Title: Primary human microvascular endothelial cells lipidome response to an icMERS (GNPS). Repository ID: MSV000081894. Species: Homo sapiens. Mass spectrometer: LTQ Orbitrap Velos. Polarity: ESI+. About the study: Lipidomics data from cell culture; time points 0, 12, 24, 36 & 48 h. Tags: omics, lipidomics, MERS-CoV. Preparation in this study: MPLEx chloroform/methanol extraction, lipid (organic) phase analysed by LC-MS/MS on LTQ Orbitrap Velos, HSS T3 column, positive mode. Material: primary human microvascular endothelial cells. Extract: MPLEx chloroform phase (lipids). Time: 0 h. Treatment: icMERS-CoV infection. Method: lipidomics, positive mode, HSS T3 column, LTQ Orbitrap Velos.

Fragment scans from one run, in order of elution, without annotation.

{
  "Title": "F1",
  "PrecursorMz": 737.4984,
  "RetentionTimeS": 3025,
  "peaks": [[184.0727, 100.0], [552.5044, 13.2], [185.0763, 11.7], [661.4333, 6.0], [737.4945, 3.9], [186.0764, 3.4]]
}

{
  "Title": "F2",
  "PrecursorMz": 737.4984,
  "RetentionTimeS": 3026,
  "peaks": [[552.5901, 100.0], [679.5109, 32.5], [184.0232, 15.7], [551.4938, 8.3], [719.7789, 7.5], [678.6523, 6.6], [720.6772, 4.3]]
}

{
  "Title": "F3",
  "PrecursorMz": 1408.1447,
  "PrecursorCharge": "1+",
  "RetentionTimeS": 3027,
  "peaks": [[704.6055, 100.0], [703.6648, 79.4], [887.6815, 78.6], [886.7153, 49.8], [705.5556, 28.1], [888.6552, 25.3], [718.6272, 4.4], [686.6534, 3.4], [717.6136, 3.3]]
}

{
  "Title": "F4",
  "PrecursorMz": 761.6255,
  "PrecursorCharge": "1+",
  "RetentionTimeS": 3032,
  "peaks": [[184.0509, 100.0], [576.6100, 95.9], [744.7772, 21.0], [621.5922, 19.5], [575.7144, 10.4], [743.7786, 10.2], [703.7465, 9.8], [185.1473, 8.5], [577.5144, 6.5], [483.4786, 6.3], [523.3363, 6.2], [702.5337, 5.7], [753.1503, 4.2], [620.7000, 3.3], [186.1871, 3.2], [341.6515, 3.1]]
}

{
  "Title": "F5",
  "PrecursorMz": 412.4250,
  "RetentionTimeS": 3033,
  "peaks": [[394.4601, 100.0], [300.3504, 38.4], [395.4426, 12.5], [301.3314, 10.7], [282.3520, 6.6]]
}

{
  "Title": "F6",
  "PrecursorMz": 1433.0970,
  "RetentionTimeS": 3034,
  "peaks": [[913.6528, 100.0], [730.5969, 77.5], [703.6047, 59.7], [744.6179, 9.3], [717.6841, 3.1]]
}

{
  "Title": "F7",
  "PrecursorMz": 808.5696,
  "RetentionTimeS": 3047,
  "peaks": [[184.0293, 100.0], [185.0293, 24.0], [621.5063, 13.0], [650.5754, 12.8], [666.5511, 7.7], [649.5577, 6.9], [762.5697, 6.5], [623.6143, 6.3], [537.3912, 6.1], [186.0876, 6.0], [620.8973, 3.8]]
}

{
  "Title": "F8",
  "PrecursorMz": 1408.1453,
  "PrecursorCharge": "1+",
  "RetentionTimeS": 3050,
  "peaks": [[889.7291, 100.0], [706.5931, 76.3], [703.6332, 59.5], [890.6206, 42.0], [704.6366, 31.9], [707.5253, 30.8], [888.9775, 12.6], [705.8458, 11.6], [720.6078, 8.1], [887.7963, 4.6], [721.6078, 3.9], [717.6088, 3.2]]
}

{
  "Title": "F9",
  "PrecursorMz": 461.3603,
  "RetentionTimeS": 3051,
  "peaks": [[289.2050, 100.0], [303.1784, 90.2], [445.1328, 39.5], [307.2032, 27.2], [195.1249, 22.2], [321.2242, 19.4], [149.1154, 9.1], [267.2664, 5.0], [177.1990, 5.0], [167.0131, 3.5]]
}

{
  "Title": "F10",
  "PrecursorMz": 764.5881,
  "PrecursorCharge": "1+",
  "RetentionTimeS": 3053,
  "peaks": [[579.5530, 100.0], [706.5400, 88.2], [623.5031, 47.9], [184.0066, 10.7], [578.6136, 8.9], [577.5328, 6.8], [746.5530, 3.1]]
}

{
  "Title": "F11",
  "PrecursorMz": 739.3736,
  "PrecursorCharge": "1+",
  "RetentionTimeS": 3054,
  "peaks": [[184.0728, 100.0], [598.4893, 21.8], [648.4252, 13.0], [311.2574, 9.3], [312.2602, 8.1], [185.0762, 7.8], [155.0100, 6.0], [211.0356, 4.0], [121.1004, 3.5], [124.9991, 3.3]]
}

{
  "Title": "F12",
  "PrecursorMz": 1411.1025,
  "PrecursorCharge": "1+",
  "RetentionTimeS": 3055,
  "peaks": [[706.6721, 100.0], [890.7311, 22.6], [891.7284, 19.8], [707.6270, 17.5], [705.9212, 15.3], [889.6879, 15.0], [720.5944, 14.9], [704.7324, 13.5], [708.6337, 11.3], [703.7006, 6.8], [892.6873, 3.9]]
}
